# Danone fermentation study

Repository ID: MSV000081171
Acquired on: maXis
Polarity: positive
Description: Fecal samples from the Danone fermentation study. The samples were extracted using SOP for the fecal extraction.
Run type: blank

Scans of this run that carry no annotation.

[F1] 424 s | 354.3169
75.0258[0.04]
93.0377[0.04]
95.0147[0.09]
97.1033[0.06]
99.0624[0.06]
108.0503[0.04]
113.0762[0.06]
117.0727[0.13]
131.0887[0.09]
135.0843[0.06]
144.0966[0.03]
147.0821[0.05]
148.0897[0.04]
149.0996[0.04]
230.1451[0.03]
245.2366[0.03]
251.2796[0.04]
310.3130[0.05]
313.2909[0.32]
314.2878[0.07]
329.3046[0.04]
331.1469[0.04]
331.3018[1.00]
332.2621[0.04]
332.3066[0.31]
338.3386[0.08]
349.3139[0.23]
354.3190[0.61]

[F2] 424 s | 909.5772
87.0457[0.05]
88.0445[0.02]
168.0789[0.03]
168.1047[0.02]
182.0825[0.02]
285.1460[0.03]
300.1477[0.02]
326.8884[0.02]
338.1139[0.02]
357.1941[0.03]
469.1151[0.02]
485.0667[0.02]
487.3055[0.02]
494.5655[0.02]
500.1438[0.02]
714.9114[0.02]
750.4552[0.03]
758.5092[0.02]
806.4594[0.03]
863.5670[0.10]
864.4593[0.02]
864.5742[0.08]
898.1359[0.02]
899.3326[0.02]
905.6357[0.06]
906.2768[0.03]
906.6357[0.08]
909.5729[1.00]

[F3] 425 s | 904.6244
83.0875[0.15]
85.0979[0.17]
87.0449[0.85]
144.9558[0.11]
147.1178[0.20]
151.1251[0.11]
178.9560[0.12]
193.1249[0.16]
207.1048[0.19]
226.1140[0.10]
261.1624[0.13]
262.9059[0.17]
300.8924[0.18]
339.2796[0.11]
386.9729[0.11]
425.2178[0.11]
446.9000[0.10]
447.2715[0.11]
457.1260[0.11]
489.1613[0.10]
497.3521[0.12]
589.3617[0.11]
686.5023[0.15]
863.5663[0.28]
864.5743[0.11]
891.8243[0.11]
901.5753[0.15]
904.6190[1.00]

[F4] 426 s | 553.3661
85.1017[0.09]
87.0440[0.11]
95.0098[0.10]
99.0781[0.09]
99.1104[0.13]
117.0965[0.17]
152.8993[0.08]
175.1279[0.18]
185.1148[0.10]
262.9004[0.07]
268.8871[0.08]
272.1733[0.12]
273.1862[0.07]
295.9144[0.07]
307.2137[0.08]
315.2885[0.09]
317.2959[0.09]
332.2065[0.07]
468.3079[0.07]
473.3253[0.07]
509.3939[0.10]
510.3754[0.09]
528.9990[0.08]
533.4861[0.07]
550.3571[0.16]
550.6309[0.23]
550.8643[0.15]
553.3655[1.00]

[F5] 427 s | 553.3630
115.0794[0.11]
121.0653[0.08]
132.0732[0.07]
133.0859[0.15]
152.1012[0.10]
175.1340[0.07]
211.9915[0.08]
214.1356[0.11]
215.1456[0.13]
216.1940[0.11]
233.1647[0.10]
313.1953[0.09]
315.2951[0.08]
327.2002[0.13]
337.1130[0.14]
338.1073[0.17]
359.1908[0.07]
401.2635[0.07]
445.0806[0.07]
489.3316[0.08]
542.9144[0.08]
543.8917[0.10]
548.4919[0.08]
550.6316[0.09]
550.9039[0.11]
551.2758[0.07]
551.3563[0.07]
553.3712[1.00]

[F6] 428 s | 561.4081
115.0754[0.05]
117.0904[0.29]
118.0908[0.06]
137.1064[0.07]
149.0599[0.04]
157.1233[0.04]
159.1425[0.07]
175.1337[0.18]
203.1730[0.05]
204.1521[0.04]
207.0333[0.03]
214.1333[0.03]
233.1720[0.14]
251.0454[0.03]
266.9951[0.04]
294.9215[0.04]
360.0574[0.04]
375.1126[0.04]
404.3102[0.04]
463.2091[0.05]
467.8517[0.04]
538.0597[0.03]
538.9445[0.05]
545.2158[0.04]
559.0850[0.03]
559.1315[0.05]
559.3810[1.00]
561.4090[0.04]

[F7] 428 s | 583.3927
113.1329[0.04]
117.0897[0.29]
119.0185[0.04]
133.0836[0.04]
143.1115[0.05]
155.0367[0.04]
175.1361[0.07]
216.1406[0.03]
248.9535[0.04]
250.9458[0.03]
307.2222[0.04]
308.2759[0.03]
337.1063[0.05]
339.0363[0.03]
340.2271[0.04]
341.0085[0.06]
371.2660[0.04]
423.1749[0.07]
493.2806[0.05]
522.2302[0.04]
542.3584[0.04]
551.4164[0.04]
552.4666[0.04]
557.5806[0.08]
572.9199[0.04]
580.8870[0.04]
581.3627[0.05]
583.3953[1.00]

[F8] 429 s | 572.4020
81.0314[0.22]
85.1015[0.08]
87.0424[0.10]
99.0704[0.08]
117.0905[1.00]
118.1002[0.17]
146.1130[0.09]
175.1287[0.26]
186.1233[0.79]
215.1477[0.41]
233.1735[0.17]
234.1744[0.15]
244.0826[0.08]
244.1648[0.17]
251.1836[0.08]
291.2101[0.21]
292.2174[0.18]
313.1924[0.11]
337.1127[0.08]
349.2620[0.14]
357.1297[0.08]
360.1467[0.09]
363.1734[0.08]
418.7992[0.08]
475.2944[0.09]
545.3577[0.09]
555.5342[0.08]
570.4731[0.18]

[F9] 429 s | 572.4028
81.0313[0.29]
99.0805[0.17]
101.0988[0.13]
110.0762[0.10]
117.0897[1.00]
135.1051[0.18]
157.1034[0.20]
164.9409[0.08]
175.1114[0.14]
175.1324[0.54]
186.1238[0.35]
204.1575[0.11]
215.1438[0.63]
233.1732[0.46]
234.1823[0.10]
244.1665[0.43]
253.2247[0.07]
273.1827[0.14]
292.2209[0.10]
309.2145[0.08]
369.2234[0.08]
389.2462[0.14]
429.2834[0.14]
476.8275[0.07]
487.3283[0.10]
563.3702[0.12]
569.7788[0.09]
572.4073[0.08]

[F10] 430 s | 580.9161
95.0176[0.10]
115.0770[0.26]
117.0903[1.00]
118.0954[0.12]
175.1291[0.30]
186.1244[0.94]
197.1163[0.10]
203.1074[0.10]
215.1447[0.17]
233.1766[0.26]
273.1789[0.21]
302.7128[0.10]
371.2308[0.17]
389.2655[0.10]
504.4121[0.12]
561.3436[0.10]
562.2131[0.13]
569.9202[0.10]
572.3971[0.31]
572.7780[0.11]
572.9066[0.18]
573.4155[0.22]

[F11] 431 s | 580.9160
81.0334[0.15]
115.0725[0.08]
117.0915[1.00]
157.1020[0.07]
175.1307[0.31]
186.1243[0.31]
215.1487[0.17]
233.1739[0.19]
234.1801[0.12]
244.1687[0.30]
273.1884[0.15]
291.2156[0.21]
302.2055[0.08]
320.2366[0.09]
371.2391[0.08]
445.2741[0.08]
447.2981[0.08]
455.8126[0.07]
563.3831[0.10]
572.4019[0.15]
572.9102[0.09]
573.9017[0.07]
579.3482[0.11]
580.9200[0.24]

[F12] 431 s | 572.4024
81.0310[0.23]
101.0714[0.05]
101.0923[0.05]
115.0747[0.05]
117.0904[1.00]
118.0947[0.12]
159.1384[0.05]
175.1317[0.52]
176.1370[0.06]
186.1245[0.61]
204.1552[0.07]
215.1437[0.19]
233.1722[0.23]
244.1638[0.11]
251.1865[0.04]
273.1889[0.05]
291.2143[0.16]
302.2090[0.06]
313.2014[0.05]
331.2119[0.03]
350.2575[0.05]
365.1416[0.03]
389.2508[0.06]
407.3020[0.07]
475.2988[0.05]
487.3353[0.04]
505.3255[0.03]
545.3660[0.04]

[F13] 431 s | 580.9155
81.0321[0.19]
87.0450[0.15]
99.0784[0.14]
100.0834[0.12]
117.0908[1.00]
118.0899[0.08]
133.0874[0.08]
135.1002[0.25]
175.1333[0.55]
186.1231[0.42]
189.0562[0.07]
215.1454[0.09]
233.1745[0.21]
244.1636[0.18]
255.1522[0.09]
273.1894[0.19]
278.8164[0.07]
302.2049[0.21]
331.1455[0.07]
337.1035[0.07]
371.2398[0.07]
447.2829[0.07]
487.3208[0.09]
503.3179[0.12]
567.4414[0.08]
572.4077[0.16]
572.8970[0.17]
580.9162[0.29]

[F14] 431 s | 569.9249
81.0317[0.31]
99.0787[0.16]
115.0733[0.10]
117.0908[1.00]
118.0939[0.07]
135.1025[0.17]
157.1017[0.29]
175.0582[0.07]
175.1324[0.70]
176.1314[0.08]
186.1257[0.43]
215.1421[0.31]
233.1764[0.31]
234.1774[0.14]
244.1689[0.12]
255.1577[0.09]
273.1749[0.08]
291.2189[0.13]
307.1051[0.08]
309.2373[0.08]
314.1965[0.08]
320.2381[0.09]
331.2022[0.10]
349.2571[0.09]
407.3037[0.09]
447.2898[0.09]
505.3473[0.08]
563.3837[0.08]

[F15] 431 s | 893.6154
101.0955[0.02]
116.0799[0.02]
140.0674[0.02]
158.1243[0.03]
173.0241[0.02]
173.0685[0.02]
211.0494[0.02]
235.2362[0.02]
283.2057[0.02]
308.1119[0.02]
309.2475[0.02]
340.8078[0.02]
368.8349[0.02]
405.2608[0.02]
413.3106[0.02]
459.1481[0.02]
660.1163[0.02]
668.3975[0.02]
755.6518[0.02]
772.5030[0.02]
779.9506[0.02]
794.3207[0.02]
852.5414[0.02]
852.6639[0.02]
889.6508[0.03]
889.7940[0.02]
890.6540[0.03]
893.6182[1.00]

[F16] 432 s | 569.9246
76.0783[0.05]
77.0623[0.09]
81.0312[0.22]
82.0406[0.06]
101.0967[0.08]
115.0741[0.11]
117.0898[1.00]
118.0936[0.06]
157.1054[0.08]
159.1318[0.06]
175.1322[0.64]
177.1445[0.06]
186.1239[0.64]
215.1438[0.13]
233.1758[0.37]
234.1728[0.07]
244.1677[0.07]
291.2166[0.16]
302.2032[0.05]
313.2000[0.08]
349.2509[0.08]
355.1301[0.06]
371.2426[0.07]
389.2584[0.15]
407.3021[0.07]
429.2782[0.05]
505.3415[0.10]
563.3508[0.05]

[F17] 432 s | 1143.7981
101.0722[0.01]
117.0902[0.03]
175.1332[0.04]
176.1180[0.01]
233.1676[0.02]
234.1734[0.01]
267.1302[0.01]
292.2164[0.01]
343.1084[0.01]
402.0350[0.01]
524.8057[0.01]
647.1843[0.01]
656.3040[0.01]
680.4905[0.02]
693.7596[0.01]
846.2643[0.01]
1065.7762[0.01]
1068.6559[0.01]
1069.7428[0.01]
1106.2059[0.01]
1128.5760[0.01]
1139.8595[0.05]
1140.0566[0.01]
1140.8688[0.04]
1141.1151[0.02]
1141.8173[0.03]
1141.8828[0.02]
1143.7935[1.00]

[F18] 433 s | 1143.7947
117.0880[0.02]
175.1370[0.01]
183.1154[0.02]
223.0623[0.02]
234.1854[0.02]
309.0154[0.01]
326.1531[0.01]
350.2114[0.02]
381.1687[0.02]
425.2996[0.01]
499.1682[0.01]
523.3908[0.01]
527.1325[0.01]
701.9136[0.01]
759.0921[0.01]
773.5745[0.02]
1005.0048[0.02]
1018.5380[0.01]
1114.5232[0.02]
1122.5901[0.02]
1139.7793[0.02]
1139.8429[0.04]
1140.8241[0.04]
1140.8938[0.04]
1141.7988[0.02]
1141.8650[0.02]
1142.1542[0.02]
1143.7946[1.00]

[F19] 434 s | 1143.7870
81.0362[0.02]
117.0888[0.03]
175.1016[0.02]
175.1334[0.10]
240.1032[0.03]
339.2858[0.02]
344.0662[0.03]
362.3003[0.02]
395.1255[0.03]
522.7578[0.03]
537.1937[0.03]
598.6701[0.02]
634.3928[0.02]
648.9907[0.02]
738.4999[0.02]
755.3521[0.02]
783.0540[0.02]
795.5505[0.02]
892.4444[0.02]
908.8732[0.03]
943.8962[0.02]
1078.5626[0.02]
1094.9055[0.02]
1131.7601[0.02]
1138.4778[0.02]
1139.8302[0.07]
1140.8358[0.05]
1143.7947[1.00]

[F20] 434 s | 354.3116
75.0211[0.06]
77.0044[0.09]
79.0208[0.05]
90.0475[0.04]
95.0150[0.14]
97.0514[0.03]
99.0634[0.04]
103.0571[0.07]
108.0535[0.03]
113.0266[0.05]
117.0718[0.28]
131.0870[0.23]
132.0900[0.07]
143.0935[0.04]
147.0848[0.11]
149.0960[0.10]
153.0934[0.07]
163.1126[0.03]
168.1080[0.04]
313.2954[0.23]
314.2934[0.07]
315.2923[0.04]
329.2916[0.04]
331.2449[0.03]
331.3028[1.00]
332.3026[0.28]
349.3047[0.07]
350.3132[0.05]

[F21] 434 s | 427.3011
154.9379[0.03]
158.9913[0.04]
189.0130[0.03]
207.0315[0.03]
282.1271[0.03]
298.2538[0.02]
301.1388[0.07]
307.2859[0.04]
311.3024[0.04]
325.3346[0.02]
365.1099[0.02]
365.1424[0.02]
371.3967[0.04]
386.2207[0.03]
386.2725[0.02]
387.9933[0.04]
411.2738[0.07]
412.2529[0.02]
412.2796[0.03]
420.8459[0.02]
424.9770[0.02]
425.1476[0.02]
425.2142[0.55]
425.2817[0.02]
427.3029[1.00]

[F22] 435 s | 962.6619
87.0428[0.79]
88.0468[0.12]
120.0808[0.15]
241.1071[0.14]
270.9494[0.12]
307.1063[0.13]
337.1072[0.23]
391.3099[0.16]
392.7080[0.13]
395.0452[0.17]
433.7846[0.12]
453.2957[0.15]
471.6932[0.12]
555.2634[0.14]
555.8284[0.12]
601.9441[0.12]
608.3522[0.18]
636.5286[0.13]
805.5487[0.17]
826.9538[0.12]
865.4849[0.13]
921.5955[0.17]
922.5809[0.15]
924.6373[0.13]
945.0986[0.17]
957.9998[0.20]
958.9933[0.14]
962.6583[1.00]

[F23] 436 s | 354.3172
75.0245[0.04]
77.0068[0.08]
79.0228[0.10]
79.0556[0.03]
83.0833[0.04]
86.1109[0.04]
89.0416[0.05]
95.0149[0.17]
99.0653[0.03]
111.1193[0.04]
117.0722[0.12]
121.0382[0.03]
131.0875[0.10]
147.0896[0.04]
149.0995[0.05]
159.1177[0.03]
230.1486[0.03]
289.2553[0.05]
296.2795[0.04]
301.2505[0.04]
313.2931[0.31]
314.2866[0.04]
331.3031[1.00]
332.3064[0.31]
333.2979[0.05]
349.3112[0.23]
350.3182[0.10]
354.3183[0.69]

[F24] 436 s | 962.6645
87.0451[0.79]
88.0493[0.13]
89.0533[0.09]
117.0919[0.09]
203.1350[0.23]
337.2819[0.14]
343.2136[0.07]
349.8756[0.10]
365.1256[0.06]
366.1458[0.07]
390.8045[0.09]
397.3801[0.06]
405.2682[0.09]
464.0789[0.08]
508.0884[0.08]
634.0615[0.07]
635.1972[0.12]
693.9254[0.09]
713.1656[0.07]
818.5778[0.07]
837.6136[0.08]
863.2147[0.07]
864.5828[0.12]
879.0696[0.06]
921.6143[0.29]
922.6080[0.17]
957.1317[0.06]
962.6767[1.00]

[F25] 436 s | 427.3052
87.0445[0.04]
95.0868[0.03]
118.9939[0.03]
123.0178[0.03]
138.1324[0.03]
171.0135[0.06]
184.0696[0.02]
195.1281[0.04]
213.9349[0.04]
258.0016[0.02]
309.2630[0.05]
324.3283[0.03]
329.2772[0.03]
365.1963[0.05]
366.2028[0.04]
367.8275[0.03]
385.1464[0.02]
411.2722[0.03]
412.2734[0.04]
424.3170[0.04]
425.2139[0.64]
425.2853[0.37]
425.3427[0.02]
427.3018[1.00]

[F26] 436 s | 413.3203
82.0256[0.09]
142.9532[0.03]
147.1166[0.04]
149.0568[0.08]
159.9880[0.04]
199.0674[0.03]
207.1198[0.04]
218.9430[0.03]
235.2121[0.05]
263.1028[0.03]
299.3005[0.03]
311.1267[0.03]
333.3219[0.06]
348.7033[0.04]
353.2380[0.03]
368.2884[0.05]
393.9658[0.05]
394.3442[0.06]
398.3056[0.04]
411.2797[0.12]
413.3204[1.00]

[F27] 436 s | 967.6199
87.0419[0.04]
155.9627[0.03]
313.0581[0.03]
403.8156[0.02]
458.8720[0.03]
542.7924[0.03]
558.9962[0.03]
599.7075[0.02]
615.1325[0.03]
701.5801[0.03]
710.8667[0.02]
771.5090[0.02]
805.5352[0.03]
863.5768[0.02]
918.0704[0.04]
920.8854[0.02]
921.5076[0.02]
921.6182[0.09]
922.6097[0.02]
923.5812[0.03]
924.6214[0.03]
927.8250[0.03]
963.6693[0.11]
964.6666[0.05]
964.6967[0.05]
965.5803[0.02]
965.6738[0.02]
967.6212[1.00]

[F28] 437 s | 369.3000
147.0653[0.04]
164.9274[0.05]
171.0051[0.05]
179.0856[0.04]
186.0353[0.05]
215.0306[0.03]
226.2450[0.04]
254.8972[0.04]
271.2442[0.05]
272.9287[0.06]
288.0670[0.04]
313.2232[0.05]
313.2859[0.03]
325.3296[0.04]
355.0692[0.03]
367.1478[0.24]
367.1985[0.05]
367.3416[0.04]
369.2960[1.00]

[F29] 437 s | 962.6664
86.0513[0.07]
87.0438[0.76]
116.9961[0.06]
233.1850[0.13]
256.8689[0.07]
283.9302[0.06]
313.2014[0.06]
393.2739[0.08]
416.0138[0.07]
459.2709[0.05]
487.9226[0.07]
519.2566[0.09]
632.8757[0.07]
745.3911[0.06]
813.8754[0.05]
869.5161[0.08]
879.5698[0.06]
922.6030[0.09]
923.6016[0.07]
925.0454[0.07]
928.0519[0.08]
936.6382[0.08]
940.2216[0.07]
948.6012[0.06]
949.2220[0.08]
957.9950[0.19]
958.9859[0.21]
962.6676[1.00]

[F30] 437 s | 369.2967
111.0415[0.08]
122.0338[0.04]
147.0634[0.09]
209.0464[0.06]
227.0312[0.06]
289.1399[0.05]
309.1845[0.08]
335.2230[0.05]
336.7714[0.07]
359.2779[0.09]
367.1350[0.23]
367.3466[0.09]
369.2938[1.00]

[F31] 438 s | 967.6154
87.0425[0.05]
140.8400[0.06]
164.9281[0.03]
203.1292[0.04]
204.9187[0.04]
257.0026[0.04]
261.1562[0.04]
326.8819[0.04]
394.9772[0.03]
461.2223[0.04]
533.3315[0.06]
550.9962[0.04]
581.7030[0.04]
703.2855[0.04]
748.4731[0.03]
817.2531[0.05]
862.9656[0.03]
879.5377[0.06]
921.4662[0.03]
921.5416[0.04]
921.6074[0.21]
922.6454[0.06]
940.9594[0.03]
963.4137[0.03]
963.6790[0.11]
964.4273[0.03]
964.6785[0.09]
967.6183[1.00]

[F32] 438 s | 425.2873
89.0589[0.10]
101.0592[0.07]
138.0624[0.09]
158.9899[0.07]
180.9863[0.07]
189.0142[0.10]
191.1464[0.12]
214.9899[0.17]
217.1931[0.09]
237.0493[0.08]
243.1174[0.09]
257.2550[0.07]
271.2044[0.07]
309.1246[0.11]
336.9065[0.07]
339.2908[0.07]
365.1381[0.10]
365.1985[0.30]
369.1209[0.13]
371.1353[0.07]
381.3732[0.15]
397.2047[0.11]
423.2559[0.14]
425.2823[1.00]

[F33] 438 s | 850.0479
99.9865[0.02]
149.9467[0.03]
228.9075[0.03]
234.9638[0.03]
245.9345[0.05]
247.9299[0.03]
256.9630[0.03]
304.8571[0.03]
319.9367[0.05]
359.9517[0.03]
388.9911[0.03]
390.9254[0.03]
451.9516[0.04]
543.9551[0.05]
554.3549[0.03]
563.9665[0.08]
586.4184[0.02]
640.1171[0.03]
675.9828[0.09]
693.9678[0.03]
807.8404[0.02]
808.0035[1.00]
809.0048[0.14]
810.0091[0.04]
824.0257[0.03]
824.9921[0.03]
846.5919[0.04]
850.0473[0.25]

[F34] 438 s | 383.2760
87.0432[0.03]
99.0287[0.03]
115.1134[0.03]
115.9632[0.03]
119.0867[0.02]
123.0816[0.03]
138.0485[0.02]
155.1048[0.02]
157.0221[0.02]
158.9828[0.03]
172.9519[0.03]
230.0817[0.03]
240.2625[0.02]
262.9065[0.03]
283.2698[0.02]
284.8876[0.04]
289.2689[0.03]
308.9446[0.02]
337.2604[0.04]
338.3421[0.03]
347.2488[0.03]
354.3625[0.03]
360.8012[0.03]
363.3846[0.03]
380.8884[0.02]
381.1451[0.02]
381.3345[0.10]
383.2747[1.00]

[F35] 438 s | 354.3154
75.0273[0.07]
77.0059[0.11]
83.0601[0.03]
85.1011[0.04]
89.0423[0.03]
95.0159[0.14]
97.1016[0.05]
99.0625[0.08]
111.0247[0.03]
113.0831[0.04]
117.0723[0.12]
131.0918[0.10]
135.0799[0.04]
145.1048[0.04]
149.1039[0.03]
161.0968[0.03]
165.0993[0.03]
230.1443[0.06]
251.2704[0.04]
295.2783[0.08]
313.2593[0.05]
313.2912[0.33]
314.3003[0.08]
331.3024[1.00]
332.3048[0.22]
333.2981[0.08]
349.3142[0.13]
354.3200[0.49]

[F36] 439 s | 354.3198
75.0266[0.05]
77.0034[0.11]
79.0204[0.07]
81.0706[0.02]
93.0364[0.02]
94.9817[0.02]
95.0161[0.07]
95.0863[0.02]
99.0641[0.07]
101.0443[0.06]
107.0529[0.03]
113.0286[0.03]
113.0770[0.02]
117.0714[0.07]
131.0889[0.08]
135.0810[0.02]
147.0812[0.12]
148.0894[0.03]
311.2750[0.04]
313.2919[0.33]
314.2984[0.02]
331.3030[1.00]
332.3022[0.30]
333.3043[0.09]
338.3467[0.02]
349.3162[0.28]
350.3277[0.05]
354.3191[0.75]

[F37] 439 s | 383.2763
87.0451[0.06]
106.9188[0.05]
131.0488[0.05]
142.0065[0.07]
148.0119[0.08]
208.9856[0.06]
210.9863[0.11]
241.1910[0.05]
244.9965[0.06]
245.2230[0.07]
261.1128[0.09]
292.9129[0.06]
301.2320[0.08]
321.2505[0.07]
323.2470[0.07]
324.3158[0.05]
359.3271[0.04]
367.2676[0.04]
381.1412[0.05]
381.2550[0.16]
381.3210[0.05]
383.2732[1.00]

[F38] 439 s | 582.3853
117.0877[0.12]
142.9383[0.05]
143.0796[0.06]
185.1274[0.07]
186.1181[0.09]
215.1531[0.09]
231.0184[0.05]
244.1552[0.06]
285.2432[0.06]
310.3312[0.06]
313.1967[0.04]
337.1014[0.08]
340.3125[0.05]
360.2489[0.11]
371.2620[0.04]
376.8333[0.04]
384.7911[0.06]
408.2710[0.06]
420.2011[0.06]
485.8623[0.12]
530.0199[0.08]
534.8787[0.05]
578.3845[0.07]
579.3463[0.05]
579.9051[0.08]
580.4069[0.10]
580.5736[0.05]
582.3850[1.00]

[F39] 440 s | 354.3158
75.0251[0.04]
77.0053[0.06]
79.0202[0.04]
85.1018[0.04]
95.0154[0.13]
99.0647[0.04]
111.1173[0.06]
117.0715[0.12]
118.0727[0.03]
121.0700[0.03]
125.1307[0.03]
131.0877[0.13]
132.0892[0.03]
133.0872[0.03]
135.0814[0.06]
147.0818[0.06]
149.0795[0.04]
193.1624[0.03]
230.1398[0.03]
295.2773[0.05]
313.2917[0.39]
314.2933[0.09]
331.3020[1.00]
332.2683[0.04]
332.3073[0.33]
333.2985[0.06]
349.3140[0.20]
354.3193[0.93]

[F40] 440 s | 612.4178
81.0328[0.06]
87.0445[0.05]
101.0567[0.04]
117.0897[0.10]
171.0101[0.04]
175.1313[0.06]
209.1494[0.04]
215.1459[0.06]
244.1727[0.06]
273.1840[0.05]
274.1931[0.04]
275.1612[0.04]
279.9645[0.04]
291.2170[0.04]
343.2315[0.04]
359.0752[0.05]
371.1685[0.05]
388.2457[0.05]
433.7419[0.05]
483.6752[0.04]
487.3217[0.05]
505.3338[0.04]
580.3834[0.04]
601.4233[0.08]
602.9221[0.04]
605.3521[0.05]
610.4460[0.04]
612.4124[1.00]

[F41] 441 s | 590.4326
77.0618[0.07]
79.0664[0.11]
99.0705[0.09]
101.0985[0.10]
117.0907[0.96]
118.0969[0.22]
146.1126[0.11]
173.1143[0.10]
175.0274[0.10]
175.1326[1.00]
176.1420[0.09]
193.1422[0.07]
199.1669[0.08]
204.1561[0.27]
215.1479[0.08]
232.9335[0.09]
233.1738[0.58]
235.1823[0.10]
262.9004[0.09]
277.1099[0.10]
291.2163[0.17]
295.2102[0.14]
305.2425[0.22]
310.3086[0.10]
349.2560[0.11]
407.3034[0.10]
553.3655[0.09]
587.5306[0.12]

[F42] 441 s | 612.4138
81.0330[0.03]
117.0893[0.09]
135.0972[0.04]
163.0325[0.03]
175.1311[0.06]
176.1306[0.03]
203.0971[0.03]
233.1791[0.05]
280.8676[0.03]
289.2039[0.04]
337.1011[0.06]
340.7321[0.03]
365.1191[0.03]
389.1437[0.03]
446.2699[0.04]
488.3178[0.04]
585.5518[0.04]
601.4181[0.03]
601.9301[0.03]
609.9399[0.08]
610.3768[0.04]
610.4280[0.07]
612.4155[1.00]

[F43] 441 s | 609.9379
87.0456[0.26]
117.0909[0.60]
118.0974[0.17]
133.0843[0.31]
164.9227[0.19]
175.1368[0.65]
176.1370[0.18]
184.9694[0.22]
186.1212[0.32]
215.1445[0.37]
216.1433[0.18]
233.1776[0.32]
244.1665[0.49]
255.1618[0.19]
270.7130[0.25]
274.1908[0.32]
281.2418[0.20]
302.7168[0.46]
407.2930[0.29]
408.2954[0.23]
483.9378[0.27]
483.9673[0.19]
512.1021[0.18]
598.9367[0.21]
601.4288[0.40]
607.4661[0.20]
608.4150[0.40]
609.9379[1.00]

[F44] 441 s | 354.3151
75.0260[0.09]
77.0046[0.10]
79.0213[0.07]
93.0394[0.06]
95.0163[0.12]
97.1016[0.11]
103.0586[0.03]
111.0610[0.04]
113.0278[0.04]
117.0759[0.08]
121.0656[0.05]
129.0702[0.03]
131.0858[0.04]
132.0847[0.03]
140.0852[0.04]
145.1094[0.03]
147.0840[0.08]
161.0974[0.05]
167.1869[0.04]
230.1319[0.05]
313.2860[0.26]
314.2966[0.05]
331.3017[1.00]
332.3065[0.26]
333.3048[0.08]
349.3129[0.16]
350.3216[0.04]
354.3192[0.38]

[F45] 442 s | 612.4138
81.0299[0.03]
95.0866[0.02]
104.0099[0.02]
115.0753[0.02]
117.0905[0.14]
175.1326[0.08]
186.1232[0.07]
215.1469[0.03]
233.1702[0.03]
244.1666[0.02]
245.1334[0.01]
255.1557[0.02]
273.1866[0.05]
284.8912[0.02]
291.2166[0.02]
302.6989[0.02]
311.2151[0.01]
331.7250[0.02]
337.1083[0.04]
353.2544[0.02]
354.8153[0.01]
371.2300[0.02]
487.3325[0.02]
601.4329[0.02]
601.9224[0.01]
609.9330[0.08]
610.4332[0.03]
612.4139[1.00]

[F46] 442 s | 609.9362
81.0322[0.19]
117.0905[1.00]
119.0965[0.09]
175.1338[0.61]
186.1251[0.22]
213.1694[0.08]
215.1459[0.28]
233.1609[0.13]
245.1680[0.08]
255.1524[0.07]
273.1577[0.07]
291.2208[0.23]
292.2181[0.11]
312.1783[0.07]
337.1143[0.08]
427.7523[0.07]
429.1154[0.08]
447.2652[0.07]
483.9370[0.08]
487.3288[0.07]
541.4048[0.07]
545.3658[0.07]
547.1205[0.07]
562.3746[0.07]
590.4423[0.11]
599.4882[0.12]
601.9393[0.12]
609.9383[0.47]

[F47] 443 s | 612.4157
117.0896[0.10]
118.0946[0.01]
175.1302[0.06]
186.1253[0.06]
215.1445[0.06]
233.1674[0.01]
244.1707[0.02]
273.1853[0.01]
282.7019[0.01]
302.2110[0.02]
337.1035[0.02]
407.3029[0.01]
457.8249[0.01]
505.3346[0.01]
559.2530[0.01]
568.3772[0.01]
601.4244[0.02]
601.9330[0.02]
602.4154[0.01]
609.4068[0.01]
609.8491[0.01]
609.9352[0.05]
610.4427[0.05]
612.4155[1.00]

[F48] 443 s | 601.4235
76.0751[0.05]
81.0317[0.20]
99.0819[0.06]
115.0805[0.05]
117.0898[1.00]
118.0939[0.09]
135.1004[0.05]
175.1326[0.55]
176.1337[0.06]
186.0792[0.05]
186.1239[0.45]
187.1244[0.08]
204.1553[0.06]
215.1426[0.13]
233.1741[0.32]
244.0893[0.05]
244.1626[0.09]
255.1577[0.08]
262.9128[0.05]
270.7105[0.07]
273.1864[0.12]
313.1997[0.06]
331.2072[0.09]
360.7608[0.07]
365.1402[0.05]
371.2518[0.07]
447.3028[0.06]
599.4561[0.09]

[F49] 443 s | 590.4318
87.0445[0.04]
99.0781[0.12]
101.0945[0.06]
115.0743[0.06]
117.0911[1.00]
118.0940[0.07]
146.1136[0.07]
166.1315[0.06]
175.1328[0.74]
176.1313[0.03]
204.1534[0.18]
233.1734[0.28]
234.1740[0.03]
242.0997[0.03]
251.1869[0.04]
291.2080[0.08]
291.7259[0.03]
292.2159[0.06]
309.2351[0.04]
337.1108[0.04]
349.2615[0.07]
350.2724[0.03]
407.2982[0.04]
425.3164[0.04]
484.3553[0.03]
503.9154[0.03]
523.3763[0.03]
587.5427[0.03]

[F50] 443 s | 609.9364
99.0814[0.08]
115.0702[0.09]
117.0915[1.00]
175.1313[0.62]
176.1406[0.10]
186.1239[0.66]
215.1452[0.44]
233.1680[0.15]
244.1641[0.32]
273.2022[0.14]
291.2167[0.13]
302.2151[0.10]
312.2212[0.10]
337.1098[0.08]
371.2407[0.13]
599.4690[0.12]
601.4255[0.40]
601.9283[0.29]
603.3641[0.09]
607.9555[0.11]
609.9364[0.54]

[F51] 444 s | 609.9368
81.0328[0.14]
117.0904[1.00]
118.0917[0.11]
142.9492[0.12]
175.1339[0.40]
186.1232[0.64]
215.1483[0.26]
233.1769[0.28]
244.1658[0.50]
273.1867[0.24]
273.6938[0.10]
274.1949[0.09]
302.2050[0.12]
337.1046[0.12]
371.2375[0.14]
375.2816[0.09]
389.7774[0.11]
407.2983[0.12]
447.2987[0.12]
505.3358[0.18]
563.3857[0.20]
601.4288[0.29]
601.9330[0.16]
609.9351[0.46]
